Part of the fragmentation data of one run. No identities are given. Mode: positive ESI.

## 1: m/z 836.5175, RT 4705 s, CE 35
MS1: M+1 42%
251.8668 9
327.1654 11
338.3730 10
367.4102 8
429.2591 10
513.5984 10
516.6538 14
529.3135 10
573.1981 13
587.7191 10
589.7064 19
626.7274 9
628.8156 12
662.0490 18
664.6982 12
691.2202 8
754.3647 17
761.7024 25
772.0255 24
774.6089 15
776.5046 14
790.1545 23
792.9592 11
802.5948 9
804.4562 100
817.7935 10
818.5381 48
821.5849 9

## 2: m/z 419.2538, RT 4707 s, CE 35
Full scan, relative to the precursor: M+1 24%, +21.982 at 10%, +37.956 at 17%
144.0382 7
171.0790 2
193.1562 3
196.0948 3
210.1025 3
215.2120 2
222.1081 3
223.1908 2
225.1967 2
239.0867 17
259.2061 5
267.1105 2
276.1880 6
292.1918 2
293.2094 3
324.3394 2
356.3477 3
373.3048 7
374.3625 2
383.3123 33
384.3159 21
387.3487 2
391.3755 4
401.3058 100
402.2613 66

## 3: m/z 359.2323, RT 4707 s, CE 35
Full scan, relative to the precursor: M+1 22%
150.0945 2
259.1848 2
276.2191 10
277.1846 2
282.1945 4
296.2191 4
299.1985 3
300.2227 5
313.2895 3
314.2914 13
315.2663 4
317.2598 2
324.2730 11
325.3052 5
331.2941 13
332.2927 4
342.2873 100
343.2776 30

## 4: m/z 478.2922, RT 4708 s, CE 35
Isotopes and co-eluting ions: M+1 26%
337.3379 28
338.2947 100
339.3390 60
461.2556 6
462.3094 5

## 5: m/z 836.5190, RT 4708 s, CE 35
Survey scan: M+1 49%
248.0964 9
295.2577 6
385.2053 9
401.2600 10
411.3124 6
453.3124 7
465.3538 8
475.0881 23
485.3423 8
507.1265 7
555.2263 9
571.4924 6
574.5812 12
633.4609 7
706.3179 6
707.2570 9
709.5456 10
717.6295 8
734.4551 10
740.5709 6
761.0134 6
778.6172 7
788.2623 8
800.1786 11
801.4106 15
804.6790 100
818.7119 46
819.4921 9

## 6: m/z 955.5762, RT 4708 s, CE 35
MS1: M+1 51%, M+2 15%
337.3008 62
478.1882 100

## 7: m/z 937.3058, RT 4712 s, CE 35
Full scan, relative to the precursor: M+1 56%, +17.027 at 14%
407.9489 22
423.3703 16
443.3922 30
632.8832 37
661.5355 17
665.6193 21
735.9785 40
761.7200 24
766.4695 26
781.2083 56
784.6551 19
790.6176 26
799.4093 31
846.3031 32
848.4958 30
859.8226 24
862.5670 26
864.5883 45
876.7211 36
881.9106 25
882.7908 19
886.9824 18
889.9758 16
891.9304 58
893.2761 19
918.1987 100
919.1562 51
919.8477 29

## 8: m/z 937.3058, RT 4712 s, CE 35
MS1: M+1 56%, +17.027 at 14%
347.2533 7
633.2861 72
650.9537 10
661.1949 39
675.1714 7
679.1329 14
753.2498 22
755.2283 12
770.4731 18
771.1497 100
774.2711 6
781.1295 38
782.2574 16
791.5408 7
798.8386 68
799.5557 16
817.5242 11
864.8823 8
873.4193 17
883.7957 9
891.9149 9
893.4996 7
894.7167 12
901.3511 33
906.0339 6
907.1665 8
919.5078 37
920.5753 7

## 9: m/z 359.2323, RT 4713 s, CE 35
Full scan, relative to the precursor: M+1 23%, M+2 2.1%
150.0683 2
259.2553 3
276.2145 9
277.2353 2
282.2424 3
296.2778 3
299.2890 2
300.3174 5
313.2534 3
314.2808 12
315.3366 5
317.3318 2
324.1717 11
325.2523 4
331.3043 11
332.2949 4
341.2654 17
342.2875 100
343.3090 29

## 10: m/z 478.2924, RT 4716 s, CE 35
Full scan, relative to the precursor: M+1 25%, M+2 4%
337.3160 100
460.2979 4

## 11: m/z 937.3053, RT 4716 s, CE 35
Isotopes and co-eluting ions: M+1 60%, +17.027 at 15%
411.2489 22
500.4360 13
550.6237 14
594.1078 13
628.9031 13
630.4716 20
633.4070 19
679.0539 15
694.3852 17
726.9493 17
753.4339 26
766.4167 14
770.6032 25
784.6798 47
785.5512 13
789.6237 16
792.5515 14
795.2234 15
798.2567 33
799.1176 20
807.0712 29
876.5392 21
892.6302 21
893.9098 19
901.1552 22
904.4026 13
918.4846 100
919.6925 22

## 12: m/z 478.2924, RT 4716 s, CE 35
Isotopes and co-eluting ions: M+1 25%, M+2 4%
337.3038 100
338.3293 61
460.2843 5
461.3164 4

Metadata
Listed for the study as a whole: Petroselinum crispum, blank sample
MS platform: LTQ-FT (Thermo Fisher Scientific)
Sample: treatment: cultivation shelf grown; tissue: root; organism: Petroselinum crispum; cultivar: Paramount
Title: LC-MS analysis of parsley
